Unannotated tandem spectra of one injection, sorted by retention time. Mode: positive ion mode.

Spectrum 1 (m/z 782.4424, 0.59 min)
STRONG (above 20% of base peak): 80.9473 196.8644 198.8614 254.8228 256.8198 258.8167 314.7781 372.7363 374.7327. MEDIUM (5-20%): 312.7811 316.7751 370.7399 430.6943 432.6912.

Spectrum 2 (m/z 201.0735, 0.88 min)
STRONG (above 20% of base peak): 201.0738. WEAK (below 5%): 131.0852 139.0727 141.0545 145.0648 145.1012 159.0801 159.1169 173.0593 173.0955 177.0692 183.0793 184.0977 195.0804.

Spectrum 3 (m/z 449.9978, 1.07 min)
STRONG (above 20% of base peak): 59.0600 221.0498 265.0394. MEDIUM (5-20%): 220.0421 264.0319 449.9975. WEAK (below 5%): 188.0698 193.0555 237.0448 246.1224 404.1005 414.1259 432.0940 432.1407.

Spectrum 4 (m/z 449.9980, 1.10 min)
STRONG (above 20% of base peak): 59.0600 221.0498 265.0394 449.9968. MEDIUM (5-20%): 220.0415 264.0318. WEAK (below 5%): 171.0752 188.0698 192.0467 193.0556 194.0270 195.0342 414.1253 432.1375.

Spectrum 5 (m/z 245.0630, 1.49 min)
STRONG (above 20% of base peak): 245.0624. WEAK (below 5%): 171.0792 171.1171 185.0956 187.0577 199.0746 199.1105 203.0691 203.1052 217.0487 217.0851 217.1210 227.1056 227.1426.

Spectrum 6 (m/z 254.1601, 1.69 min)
STRONG (above 20% of base peak): 151.0497 208.0955 236.0554 236.0903 236.1282 236.1630. MEDIUM (5-20%): 168.1380 194.0806 194.1173 208.1335 218.0448 222.0763 222.0945 226.0864.

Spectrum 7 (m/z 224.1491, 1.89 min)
STRONG (above 20% of base peak): 164.1060 178.0851 196.0964 206.0443 206.0790 206.1147 206.1518. MEDIUM (5-20%): 56.0403 97.0515 162.0540 164.0700 178.0488 192.0643 196.0590.

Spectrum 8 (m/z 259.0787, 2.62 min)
STRONG (above 20% of base peak): 259.0770. WEAK (below 5%): 201.0727 213.0885 231.1115.

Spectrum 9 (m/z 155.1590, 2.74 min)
STRONG (above 20% of base peak): 92.0600 121.0976 155.1585. MEDIUM (5-20%): 91.0537. WEAK (below 5%): 93.0662.

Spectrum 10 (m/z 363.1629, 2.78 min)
STRONG (above 20% of base peak): 363.1587. WEAK (below 5%): 303.1400 317.1524 331.1295 345.1060 345.1424.

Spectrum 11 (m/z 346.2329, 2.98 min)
STRONG (above 20% of base peak): 300.1246 328.0804 328.1195 328.1578 329.1107 329.1470 346.2364. MEDIUM (5-20%): 133.0851 248.1627 275.1002 301.1204 302.1743 318.1350 329.2036.

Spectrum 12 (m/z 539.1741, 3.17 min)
STRONG (above 20% of base peak): 539.1688. MEDIUM (5-20%): 59.9082. WEAK (below 5%): 59.9185 419.2234 521.1645.

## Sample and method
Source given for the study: environmental samples
MS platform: LTQ Orbitrap Elite
Run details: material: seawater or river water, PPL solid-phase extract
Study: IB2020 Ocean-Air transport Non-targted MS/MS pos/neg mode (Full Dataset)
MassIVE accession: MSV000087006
